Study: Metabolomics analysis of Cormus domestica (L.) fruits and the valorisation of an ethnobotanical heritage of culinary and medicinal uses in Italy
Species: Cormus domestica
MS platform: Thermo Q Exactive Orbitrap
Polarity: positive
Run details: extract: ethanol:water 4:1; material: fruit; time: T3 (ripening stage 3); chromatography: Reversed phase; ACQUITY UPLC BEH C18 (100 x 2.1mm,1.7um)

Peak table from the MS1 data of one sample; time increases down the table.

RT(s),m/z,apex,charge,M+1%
426,420.2586,9.0e5,-,-
426,425.2142,1.1e6,1,22
427,321.1669,1.1e6,-,-
427,265.1044,9.6e5,-,-
427,369.1880,2.0e6,1,19
427,313.1618,1.8e6,1,17
428,223.1300,1.7e6,1,13
429,265.1408,1.9e6,1,15
429,427.2299,1.4e6,1,27
429,263.1614,1.3e6,-,-
430,236.0712,2.0e6,1,9
430,214.0893,2.8e6,1,11
430,241.1769,1.4e6,-,-
430,265.1771,3.7e6,1,14
430,271.1302,1.1e6,-,-
431,244.2057,4.1e6,1,19
431,249.1482,1.1e6,-,-
431,283.1879,1.9e6,1,17
433,279.1565,6.4e6,1,15
433,383.2036,1.8e6,1,22
433,588.4090,1.2e6,2,60
433,123.0802,4.5e6,1,9
433,239.1640,3.0e6,1,15
433,439.2298,1.5e6,1,27
433,277.1408,3.8e6,1,17
433,221.1533,9.6e5,-,-
434,311.1827,1.3e6,-,-
434,203.1275,2.8e6,1,11
434,141.0908,1.2e6,-,-
435,217.1432,5.1e6,1,11
435,353.1932,1.6e6,1,19
435,162.9914,1.4e6,-,-
436,401.2141,3.2e6,1,21
436,113.0595,2.7e6,-,-
436,265.1044,4.8e6,1,15
436,271.1901,1.3e6,-,-
437,151.1479,9.5e5,-,-
437,307.1513,2.1e6,1,16
437,209.1506,2.0e6,-,-
437,139.0543,1.3e6,-,-
438,334.2737,3.9e6,1,24
438,261.1458,2.9e6,1,15
438,285.1693,1.0e6,-,-
438,327.1777,9.5e5,-,-
438,144.1381,2.9e6,1,8
439,241.1406,3.6e6,1,11
439,209.1144,2.6e6,1,11
439,367.1723,1.1e6,1,19
439,187.1326,1.7e6,1,13
440,199.1690,1.1e6,-,-
440,239.1622,3.6e6,1,14
441,293.1721,4.4e6,1,16
441,277.1408,1.7e6,1,14
441,265.1044,3.6e6,1,13
442,443.2248,9.2e5,1,26
442,622.9693,9.8e5,2,82
443,644.9511,2.2e6,2,73
443,173.9847,3.9e6,-,-
443,195.0778,2.9e6,1,13
443,135.9816,1.2e6,-,-
443,244.2269,9.4e5,-,-
443,239.1250,1.7e6,-,-
443,337.1982,1.3e6,-,-
443,173.0959,1.2e6,-,-
443,319.1877,1.0e6,-,-
444,381.1880,1.5e6,1,23
445,265.1772,4.1e6,1,15
446,203.1275,1.1e6,-,-
447,191.1639,5.8e6,1,11
447,353.1931,2.2e6,1,19
447,236.2217,1.5e6,-,-
447,115.1116,9.8e5,-,-
447,179.1037,1.9e6,-,-
447,192.1380,1.6e6,-,-
447,389.2505,1.5e6,1,19
448,251.1251,3.0e6,1,13
448,139.1115,1.8e6,-,-
448,157.1221,1.1e6,-,-
449,293.1357,1.7e6,1,15
449,173.9847,3.6e6,-,-
449,295.1514,2.1e6,1,17
449,179.1067,1.1e6,-,-
449,385.2194,9.8e5,-,-
450,701.4932,2.9e6,2,77
450,679.5114,1.2e6,2,87
450,690.5022,1.0e6,2,87
450,245.0782,9.2e5,-,-
450,255.1565,1.7e6,1,14
450,281.1357,1.6e6,1,12
450,365.1931,1.2e6,1,22
451,275.1615,1.3e6,1,19
451,336.2893,9.4e5,1,24
451,221.1506,1.3e6,-,-
451,199.1690,9.9e5,-,-
451,320.2945,8.4e6,1,21
451,253.1795,1.4e6,1,16
452,237.1456,2.4e6,1,15
453,173.9847,3.6e6,-,-
453,369.1880,5.3e6,1,20
453,265.1771,2.8e6,-,-
